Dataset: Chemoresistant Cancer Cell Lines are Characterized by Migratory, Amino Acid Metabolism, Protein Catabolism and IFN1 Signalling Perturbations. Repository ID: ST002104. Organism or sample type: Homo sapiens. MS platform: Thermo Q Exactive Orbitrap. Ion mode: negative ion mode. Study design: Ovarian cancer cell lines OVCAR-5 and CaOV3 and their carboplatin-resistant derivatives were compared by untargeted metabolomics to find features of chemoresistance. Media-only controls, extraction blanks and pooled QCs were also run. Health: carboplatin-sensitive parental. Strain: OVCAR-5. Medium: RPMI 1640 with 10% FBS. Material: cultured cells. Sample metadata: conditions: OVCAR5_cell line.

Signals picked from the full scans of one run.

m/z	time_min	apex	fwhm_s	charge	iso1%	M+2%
612.7175	15.21	6.1e5	36	-	-	-
359.9563	15.21	5.7e5	9	-	-	-
441.8626	15.21	5.0e5	12	-	-	-
311.9503	15.21	4.8e5	5	-	-	-
370.8505	15.21	4.7e5	9	-	-	-
588.7496	15.22	4.7e5	11	-	-	-
144.9811	15.22	4.5e5	25	-	-	-
408.8110	15.24	1.2e6	12	-	-	-
556.7149	15.24	4.7e5	9	-	-	-
313.9174	15.24	4.2e5	9	-	-	-
154.0118	15.25	1.1e6	9	-	-	-
578.7389	15.25	1.1e6	30	-	-	-
487.7667	15.25	6.2e5	37	-	-	-
325.8508	15.25	5.9e5	8	-	-	-
101.9888	15.25	5.1e5	17	-	-	-
393.7910	15.27	1.7e6	27	-	-	-
211.9705	15.27	7.1e5	5	-	-	-
355.8285	15.27	6.5e5	13	-	-	-
194.0044	15.27	6.1e5	6	-	-	-
259.9758	15.27	6.0e5	6	-	-	-
530.7910	15.27	5.8e5	11	-	-	-
96.9725	15.27	5.1e5	11	-	-	-
384.8081	15.28	1.3e6	51	-	-	-
477.8128	15.28	9.5e5	20	-	-	-
514.7745	15.28	8.0e5	26	-	-	-
189.0044	15.28	7.4e5	12	-	-	-
189.9885	15.28	6.3e5	7	-	-	-
258.9919	15.28	5.6e5	5	-	-	-
308.8983	15.28	5.2e5	24	-	-	-
129.0168	15.28	4.8e5	5	-	-	-
742.6626	15.28	4.6e5	8	-	-	-
131.0460	15.30	2.6e6	10	-	-	-
354.8016	15.30	1.9e6	49	-	-	-
378.8335	15.30	1.6e6	25	-	-	-
492.7814	15.30	1.2e6	30	-	-	-
438.7892	15.30	1.1e6	34	-	-	-
386.8176	15.30	9.9e5	35	-	-	-
552.7629	15.30	8.5e5	7	-	-	-
226.9128	15.30	8.1e5	39	-	-	-
548.7840	15.30	7.2e5	6	-	-	-
180.8126	15.30	5.5e5	15	-	-	-
193.0202	15.30	5.4e5	5	-	-	-
132.9255	15.30	5.2e5	36	-	-	-
828.6579	15.30	5.0e5	7	-	-	-
158.9373	15.30	4.8e5	48	-	-	-
602.7647	15.30	4.7e5	13	-	-	-
207.9529	15.30	4.4e5	11	-	-	-
470.8064	15.30	4.2e5	12	-	-	-
460.7672	15.31	2.4e6	56	-	-	-
632.7013	15.31	1.6e6	52	-	-	-
383.8383	15.31	1.1e6	24	-	-	-
684.7014	15.31	9.4e5	26	-	-	-
453.8109	15.31	8.6e5	32	-	-	-
153.0277	15.31	7.9e5	7	-	-	-
428.8091	15.31	7.6e5	33	-	-	-
543.7550	15.31	7.6e5	35	-	-	-
529.7958	15.31	5.5e5	10	-	-	-
412.8430	15.31	5.1e5	8	-	-	-
214.0483	15.33	1.7e6	11	-	-	-
770.7026	15.33	1.0e6	20	-	-	-
447.8353	15.33	9.5e5	13	-	-	-
535.7713	15.33	8.7e5	19	-	-	-
836.6733	15.33	7.6e5	23	-	-	-
348.3872	15.33	7.0e5	5	-	-	-
144.9812	15.33	5.2e5	11	-	-	-
164.9641	15.33	4.5e5	13	-	-	-
411.8194	15.34	2.4e6	33	-	-	-
512.7639	15.34	1.3e6	8	-	-	-
459.7929	15.34	1.3e6	18	-	-	-
363.8139	15.34	9.3e5	37	-	-	-
618.7301	15.34	8.5e5	39	-	-	-
446.7987	15.34	7.4e5	47	-	-	-
305.8582	15.34	7.2e5	18	-	-	-
353.8322	15.34	6.8e5	18	-	-	-
534.7733	15.34	5.5e5	13	-	-	-
457.7883	15.34	5.2e5	16	-	-	-
150.9621	15.34	4.8e5	13	-	-	-
266.9053	15.34	4.4e5	9	-	-	-
624.7474	15.36	2.2e6	28	-	-	-
439.7999	15.36	1.9e6	28	-	-	-
546.7626	15.36	1.0e6	21	-	-	-
247.9009	15.36	9.9e5	37	-	-	-
394.7896	15.36	8.0e5	31	-	-	-
97.9777	15.36	7.2e5	63	-	-	-
359.8354	15.36	6.5e5	26	-	-	-
442.8208	15.36	5.3e5	10	-	-	-
540.7458	15.36	5.1e5	10	-	-	-
605.7196	15.36	4.7e5	13	-	-	-
369.7879	15.36	4.5e5	7	-	-	-
436.7937	15.37	2.3e6	34	-	-	-
406.7998	15.37	2.0e6	37	-	-	-
512.7672	15.37	1.6e6	34	-	-	-
482.7892	15.37	9.5e5	20	-	-	-
520.7808	15.37	8.1e5	16	-	-	-
134.9226	15.37	4.9e5	11	-	-	-
458.7496	15.37	4.6e5	9	-	-	-
407.8121	15.39	1.5e6	33	-	-	-
454.8163	15.39	1.5e6	27	-	-	-
465.7698	15.39	1.3e6	12	-	-	-
523.7578	15.39	1.2e6	14	-	-	-
415.7965	15.39	1.1e6	27	-	-	-
389.7847	15.39	9.1e5	28	-	-	-
181.9294	15.39	7.9e5	37	-	-	-
496.7473	15.39	7.8e5	34	-	-	-
505.7301	15.39	7.6e5	48	-	-	-
476.8147	15.39	7.1e5	25	-	-	-
497.7561	15.39	7.0e5	16	-	-	-
571.7321	15.39	7.0e5	6	-	-	-
503.7327	15.39	6.7e5	7	-	-	-
532.7765	15.39	5.2e5	29	-	-	-
818.7084	15.39	4.7e5	4	-	-	-
224.9157	15.40	1.9e6	41	-	-	-
413.7874	15.40	1.5e6	10	-	-	-
464.8003	15.40	1.4e6	31	-	-	-
463.8021	15.40	1.4e6	25	-	-	-
435.7918	15.40	1.2e6	35	-	-	-
354.8305	15.40	1.0e6	30	-	-	-
379.8317	15.40	9.8e5	14	-	-	-
542.7586	15.40	9.8e5	16	-	-	-
485.7965	15.40	7.2e5	27	-	-	-
504.7587	15.40	6.2e5	9	-	-	-
581.7165	15.40	4.4e5	10	-	-	-
430.8164	15.42	1.9e6	22	-	-	-
489.7732	15.42	1.8e6	10	-	-	-
461.7935	15.42	1.4e6	20	1	35	-
522.7594	15.42	1.4e6	17	-	-	-
554.7589	15.42	1.2e6	9	-	-	-
329.8578	15.42	1.2e6	24	1	35	-
448.7947	15.42	1.2e6	32	-	-	-
521.7596	15.42	1.1e6	28	-	-	-
429.8075	15.42	1.1e6	23	-	-	-
202.9338	15.42	8.9e5	27	-	-	-
541.7521	15.42	8.6e5	14	-	-	-
529.7338	15.42	7.3e5	28	-	-	-
552.7353	15.42	6.7e5	9	-	-	-
116.9513	15.42	5.9e5	12	-	-	-
560.7719	15.42	5.5e5	24	-	-	-
376.7615	15.42	5.3e5	5	-	-	-
690.6585	15.42	4.8e5	8	-	-	-
98.9633	15.42	4.2e5	7	-	-	-
526.7375	15.44	2.6e6	53	-	-	-
616.7318	15.44	2.4e6	31	-	-	-
614.7345	15.44	2.2e6	32	-	-	-
493.7804	15.44	2.0e6	19	-	-	-
441.7963	15.44	1.6e6	30	-	-	-
114.9542	15.44	1.5e6	60	-	-	-
513.7749	15.44	1.3e6	14	-	-	-
358.8369	15.44	1.3e6	17	-	-	-
348.8417	15.44	1.1e6	15	-	-	-
506.7538	15.44	1.1e6	48	-	-	-
418.7923	15.44	1.1e6	15	-	-	-
740.6636	15.44	9.8e5	34	-	-	-
551.7390	15.44	9.6e5	31	-	-	-
423.8324	15.44	9.4e5	23	-	-	-
596.7399	15.44	8.2e5	23	-	-	-
414.7858	15.44	8.1e5	50	-	-	-
633.7004	15.44	5.7e5	8	-	-	-
456.8166	15.44	5.7e5	12	-	-	-
542.6835	15.44	5.3e5	7	-	-	-
96.9727	15.44	5.1e5	12	-	-	-
742.6611	15.44	4.8e5	7	-	-	-
652.7346	15.44	4.6e5	11	-	-	-
390.8354	15.45	2.0e6	33	-	-	-
682.7046	15.45	1.9e6	32	-	-	-
416.7952	15.45	1.8e6	35	-	-	-
417.7938	15.45	1.8e6	18	-	-	-
423.7692	15.45	1.1e6	12	-	-	-
377.8343	15.45	1.1e6	28	-	-	-
299.8799	15.45	6.6e5	7	-	-	-
481.7907	15.45	6.0e5	17	-	-	-
523.7238	15.45	5.3e5	10	-	-	-
434.7197	15.45	5.2e5	11	-	-	-
646.6485	15.45	4.6e5	5	-	-	-
242.8784	15.47	2.5e6	60	-	-	-
356.7987	15.47	2.4e6	46	-	-	-
634.6979	15.47	2.1e6	37	-	-	-
499.7552	15.47	1.5e6	28	-	-	-
720.6988	15.47	1.3e6	22	-	-	-
505.7934	15.47	8.5e5	24	-	-	-
467.7681	15.47	8.2e5	34	-	-	-
536.7790	15.47	8.1e5	26	-	-	-
572.7377	15.47	7.0e5	5	-	-	-
548.7299	15.47	6.6e5	47	-	-	-
117.9675	15.47	5.9e5	6	-	-	-
565.7526	15.47	5.9e5	9	-	-	-
359.8069	15.47	5.8e5	9	-	-	-
580.7193	15.47	5.2e5	6	-	-	-
183.9626	15.47	4.8e5	5	-	-	-
445.7748	15.48	2.3e6	13	-	-	-
568.7247	15.48	2.2e6	51	-	-	-
472.7714	15.48	1.7e6	35	-	-	-
465.7995	15.48	1.0e6	19	-	-	-
722.6982	15.48	1.0e6	32	-	-	-
738.6658	15.48	8.2e5	37	-	-	-
595.7403	15.48	7.8e5	14	-	-	-
517.7493	15.48	6.3e5	15	-	-	-
471.7444	15.48	5.5e5	8	-	-	-
440.7982	15.50	2.6e6	31	-	-	-
366.8085	15.50	2.4e6	37	-	-	-
300.8370	15.50	2.2e6	56	-	-	-
